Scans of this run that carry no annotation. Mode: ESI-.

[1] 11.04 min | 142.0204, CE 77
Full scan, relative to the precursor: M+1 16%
peak 41.473 / 14
peak 59.014 / 100
peak 60.017 / 94
peak 62.045 / 13
peak 92.817 / 12
peak 108.469 / 12
peak 115.666 / 13
peak 120.191 / 12

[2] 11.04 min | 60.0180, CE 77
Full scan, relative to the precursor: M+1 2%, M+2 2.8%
peak 60.017 / 100

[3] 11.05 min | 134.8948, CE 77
peak 60.022 / 2
peak 99.926 / 15
peak 134.895 / 100

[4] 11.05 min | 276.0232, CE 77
peak 60.090 / 25
peak 111.949 / 30
peak 168.993 / 96
peak 171.009 / 100
peak 185.025 / 57
peak 197.000 / 49
peak 199.066 / 25
peak 229.015 / 67
peak 231.027 / 26

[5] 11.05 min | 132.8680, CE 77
peak 57.915 / 5
peak 69.479 / 5
peak 70.709 / 4
peak 132.868 / 100

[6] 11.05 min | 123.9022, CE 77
peak 56.034 / 9
peak 59.609 / 9
peak 95.651 / 8
peak 114.010 / 10
peak 123.902 / 100

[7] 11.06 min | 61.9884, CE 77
peak 45.994 / 7
peak 61.988 / 100

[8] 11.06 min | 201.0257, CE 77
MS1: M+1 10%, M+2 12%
peak 59.014 / 100
peak 114.213 / 2
peak 157.036 / 5
peak 201.025 / 4

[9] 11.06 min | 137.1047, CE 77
peak 76.971 / 10
peak 94.980 / 12
peak 99.926 / 25
peak 137.105 / 100

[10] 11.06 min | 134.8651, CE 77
peak 99.926 / 34
peak 134.866 / 100

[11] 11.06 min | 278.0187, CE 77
peak 170.989 / 100
peak 173.005 / 62
peak 212.863 / 51
peak 272.061 / 58

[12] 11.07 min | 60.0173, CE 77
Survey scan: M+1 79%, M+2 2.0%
peak 59.014 / 1
peak 60.017 / 100

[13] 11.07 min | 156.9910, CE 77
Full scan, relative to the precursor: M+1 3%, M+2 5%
peak 55.036 / 4
peak 59.014 / 100
peak 148.062 / 5

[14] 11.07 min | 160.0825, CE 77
peak 44.960 / 8
peak 70.040 / 10
peak 74.016 / 15
peak 84.052 / 12
peak 98.063 / 69
peak 115.089 / 24
peak 143.056 / 40
peak 160.082 / 100

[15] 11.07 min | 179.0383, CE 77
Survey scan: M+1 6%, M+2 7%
peak 42.727 / 82
peak 49.901 / 100

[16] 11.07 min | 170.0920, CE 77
peak 54.389 / 86
peak 64.845 / 88
peak 74.049 / 100
peak 142.779 / 100

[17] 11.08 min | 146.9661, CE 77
peak 45.994 / 4
peak 61.988 / 100

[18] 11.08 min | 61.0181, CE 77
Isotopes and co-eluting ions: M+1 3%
peak 50.949 / 1
peak 61.018 / 100

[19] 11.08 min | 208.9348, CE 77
peak 57.339 / 87
peak 61.252 / 96
peak 65.510 / 91
peak 73.801 / 100
peak 174.707 / 97

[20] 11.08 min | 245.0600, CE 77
peak 61.988 / 76
peak 97.993 / 28
peak 148.189 / 29
peak 160.083 / 100

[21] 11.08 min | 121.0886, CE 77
peak 43.968 / 15
peak 78.922 / 17
peak 81.107 / 15
peak 114.024 / 15
peak 121.089 / 100

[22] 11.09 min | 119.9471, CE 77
peak 54.565 / 11
peak 55.887 / 10
peak 61.988 / 100
peak 63.143 / 9
peak 111.754 / 11

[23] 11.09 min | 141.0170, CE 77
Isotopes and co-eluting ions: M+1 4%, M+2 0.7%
peak 59.014 / 100

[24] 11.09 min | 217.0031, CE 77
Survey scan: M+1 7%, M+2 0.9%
peak 59.014 / 100
peak 120.336 / 3
peak 174.993 / 31
peak 217.004 / 7

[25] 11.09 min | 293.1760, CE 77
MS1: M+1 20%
peak 167.890 / 8
peak 177.989 / 8
peak 192.116 / 11
peak 220.147 / 39
peak 221.155 / 100
peak 236.105 / 47

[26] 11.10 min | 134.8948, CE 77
peak 53.080 / 1
peak 68.037 / 1
peak 99.926 / 10
peak 134.895 / 100

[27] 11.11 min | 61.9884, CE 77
peak 45.994 / 7
peak 61.988 / 100

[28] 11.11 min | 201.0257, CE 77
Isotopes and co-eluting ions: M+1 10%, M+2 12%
peak 57.066 / 3
peak 59.014 / 100
peak 157.036 / 6
peak 201.026 / 8

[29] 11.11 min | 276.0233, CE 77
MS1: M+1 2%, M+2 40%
peak 91.074 / 28
peak 120.993 / 30
peak 149.958 / 26
peak 168.994 / 88
peak 171.009 / 100
peak 185.025 / 46
peak 197.000 / 43
peak 229.014 / 47

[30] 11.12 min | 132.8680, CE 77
peak 57.027 / 4
peak 89.092 / 6
peak 115.005 / 8
peak 115.999 / 5
peak 132.868 / 100

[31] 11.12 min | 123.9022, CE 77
peak 59.917 / 11
peak 60.041 / 9
peak 94.030 / 13
peak 123.902 / 100

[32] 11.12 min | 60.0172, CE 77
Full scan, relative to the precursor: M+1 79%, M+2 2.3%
peak 60.017 / 100

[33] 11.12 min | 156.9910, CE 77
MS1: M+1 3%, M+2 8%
peak 41.787 / 5
peak 54.226 / 5
peak 59.014 / 100
peak 87.385 / 5
peak 99.794 / 5
peak 119.910 / 6

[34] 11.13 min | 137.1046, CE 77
peak 41.958 / 7
peak 80.000 / 10
peak 99.926 / 16
peak 137.105 / 100

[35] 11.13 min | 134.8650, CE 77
peak 99.926 / 37
peak 134.866 / 100

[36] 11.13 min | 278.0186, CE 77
peak 56.779 / 48
peak 170.989 / 86
peak 173.005 / 100
peak 231.010 / 55

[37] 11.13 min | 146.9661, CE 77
peak 45.994 / 3
peak 61.988 / 100

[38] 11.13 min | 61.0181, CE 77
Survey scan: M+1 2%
peak 61.018 / 100

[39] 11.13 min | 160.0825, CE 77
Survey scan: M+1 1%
peak 48.041 / 11
peak 67.097 / 11
peak 70.041 / 15
peak 77.890 / 11
peak 98.063 / 59
peak 115.090 / 16
peak 143.056 / 38
peak 160.083 / 100

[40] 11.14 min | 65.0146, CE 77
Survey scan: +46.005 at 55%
peak 43.177 / 6
peak 65.015 / 100

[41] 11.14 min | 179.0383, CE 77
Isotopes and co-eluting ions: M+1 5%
peak 46.657 / 99
peak 57.330 / 99
peak 132.830 / 100

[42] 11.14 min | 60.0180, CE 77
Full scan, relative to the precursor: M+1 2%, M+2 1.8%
peak 60.017 / 100

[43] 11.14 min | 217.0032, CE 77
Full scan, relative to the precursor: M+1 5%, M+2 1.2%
peak 49.753 / 2
peak 59.014 / 100
peak 133.414 / 3
peak 174.993 / 35
peak 217.003 / 12

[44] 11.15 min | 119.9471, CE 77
peak 47.709 / 10
peak 61.988 / 100
peak 74.761 / 11
peak 77.970 / 11

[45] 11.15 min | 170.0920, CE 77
peak 42.118 / 100
peak 43.536 / 83
peak 57.095 / 97
peak 62.204 / 92
peak 66.460 / 88
peak 72.681 / 83
peak 77.941 / 96
peak 137.352 / 98

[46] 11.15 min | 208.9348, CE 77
peak 49.128 / 91
peak 138.298 / 89
peak 143.898 / 90
peak 177.815 / 100

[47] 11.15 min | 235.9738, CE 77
peak 59.014 / 100
peak 100.897 / 28
peak 178.227 / 31
peak 187.196 / 30
peak 230.069 / 24

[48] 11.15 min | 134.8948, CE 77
peak 99.926 / 10
peak 134.895 / 100

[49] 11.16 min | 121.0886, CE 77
peak 40.180 / 13
peak 48.722 / 16
peak 80.394 / 14
peak 82.695 / 14
peak 121.089 / 100

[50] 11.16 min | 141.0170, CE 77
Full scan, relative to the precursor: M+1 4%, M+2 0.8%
peak 59.014 / 100

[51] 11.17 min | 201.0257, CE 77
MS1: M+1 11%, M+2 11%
peak 59.014 / 100
peak 97.124 / 4
peak 109.803 / 3
peak 112.789 / 4
peak 125.737 / 4
peak 163.737 / 3
peak 201.025 / 5

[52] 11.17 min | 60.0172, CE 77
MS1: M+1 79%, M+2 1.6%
peak 60.017 / 100

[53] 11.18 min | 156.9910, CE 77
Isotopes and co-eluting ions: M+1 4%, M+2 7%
peak 41.198 / 5
peak 59.014 / 100

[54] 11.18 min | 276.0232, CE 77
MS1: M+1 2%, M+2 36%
peak 94.968 / 29
peak 112.957 / 26
peak 168.993 / 100
peak 171.009 / 85
peak 185.026 / 63
peak 187.003 / 29
peak 197.000 / 44

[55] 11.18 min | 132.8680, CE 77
peak 97.882 / 9
peak 115.004 / 14
peak 132.868 / 100

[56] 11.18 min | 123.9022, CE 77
peak 47.968 / 9
peak 83.926 / 10
peak 94.031 / 11
peak 123.902 / 100

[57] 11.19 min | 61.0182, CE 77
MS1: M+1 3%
peak 48.932 / 1
peak 61.018 / 100

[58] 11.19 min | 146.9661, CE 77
peak 45.994 / 3
peak 61.988 / 100

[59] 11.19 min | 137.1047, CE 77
peak 94.981 / 14
peak 99.926 / 36
peak 137.105 / 100

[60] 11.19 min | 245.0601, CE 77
peak 55.927 / 17
peak 61.989 / 56
peak 116.072 / 23
peak 151.971 / 19
peak 160.083 / 100
peak 186.774 / 19

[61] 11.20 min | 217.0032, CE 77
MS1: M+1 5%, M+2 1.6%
peak 59.014 / 100
peak 100.084 / 3
peak 174.992 / 27
peak 217.003 / 9

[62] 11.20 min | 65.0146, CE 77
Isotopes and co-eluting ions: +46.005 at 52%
peak 65.015 / 100

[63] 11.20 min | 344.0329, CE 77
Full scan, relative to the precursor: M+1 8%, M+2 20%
peak 128.036 / 100
peak 165.991 / 74
peak 197.034 / 68
peak 237.028 / 79
peak 254.055 / 63
peak 276.702 / 51
peak 329.026 / 52
peak 334.302 / 56
peak 344.034 / 52

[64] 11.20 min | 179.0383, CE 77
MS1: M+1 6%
peak 42.477 / 90
peak 43.727 / 85
peak 55.173 / 98
peak 63.319 / 100
peak 95.664 / 93

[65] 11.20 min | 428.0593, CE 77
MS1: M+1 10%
peak 78.959 / 100
peak 125.838 / 13
peak 132.164 / 14
peak 134.048 / 46
peak 288.347 / 12
peak 344.886 / 12
peak 346.056 / 17
peak 351.404 / 13

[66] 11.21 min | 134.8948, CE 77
peak 99.926 / 13
peak 134.895 / 100

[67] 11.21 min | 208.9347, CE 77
peak 57.337 / 79
peak 62.020 / 74
peak 62.629 / 72
peak 65.956 / 86
peak 72.271 / 71
peak 88.907 / 69
peak 101.484 / 100
peak 104.825 / 82

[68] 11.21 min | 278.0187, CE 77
peak 71.169 / 73
peak 87.632 / 72
peak 88.836 / 77
peak 166.183 / 75
peak 170.990 / 100
peak 173.005 / 96

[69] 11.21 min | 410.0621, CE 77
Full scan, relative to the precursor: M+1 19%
peak 52.215 / 91
peak 59.382 / 100
peak 63.918 / 90
peak 103.783 / 91
peak 195.187 / 85
peak 264.072 / 87

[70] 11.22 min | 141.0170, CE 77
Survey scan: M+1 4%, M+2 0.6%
peak 59.014 / 100

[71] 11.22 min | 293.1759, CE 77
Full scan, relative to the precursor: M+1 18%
peak 71.014 / 10
peak 192.116 / 13
peak 195.919 / 8
peak 220.147 / 58
peak 221.154 / 100
peak 236.106 / 57
peak 251.851 / 8

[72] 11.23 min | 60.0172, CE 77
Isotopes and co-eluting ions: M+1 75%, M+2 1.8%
peak 60.017 / 100

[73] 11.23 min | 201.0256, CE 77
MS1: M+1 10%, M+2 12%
peak 59.014 / 100
peak 71.055 / 3
peak 190.928 / 3
peak 201.025 / 5

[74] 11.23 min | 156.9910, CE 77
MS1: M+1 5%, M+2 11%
peak 40.584 / 6
peak 45.877 / 7
peak 52.683 / 8
peak 59.014 / 100
peak 72.818 / 6
peak 73.455 / 6
peak 76.530 / 7
peak 124.175 / 7

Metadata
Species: Escherichia coli
MS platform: Thermo Orbitrap Exploris 240
Preparation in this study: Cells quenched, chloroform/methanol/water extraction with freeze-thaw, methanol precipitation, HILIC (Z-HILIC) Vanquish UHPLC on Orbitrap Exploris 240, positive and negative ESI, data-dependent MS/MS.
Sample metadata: treatment: untreated growth control; material: bacterial cell pellet; strain: clinical isolate; time: 0 h
Study: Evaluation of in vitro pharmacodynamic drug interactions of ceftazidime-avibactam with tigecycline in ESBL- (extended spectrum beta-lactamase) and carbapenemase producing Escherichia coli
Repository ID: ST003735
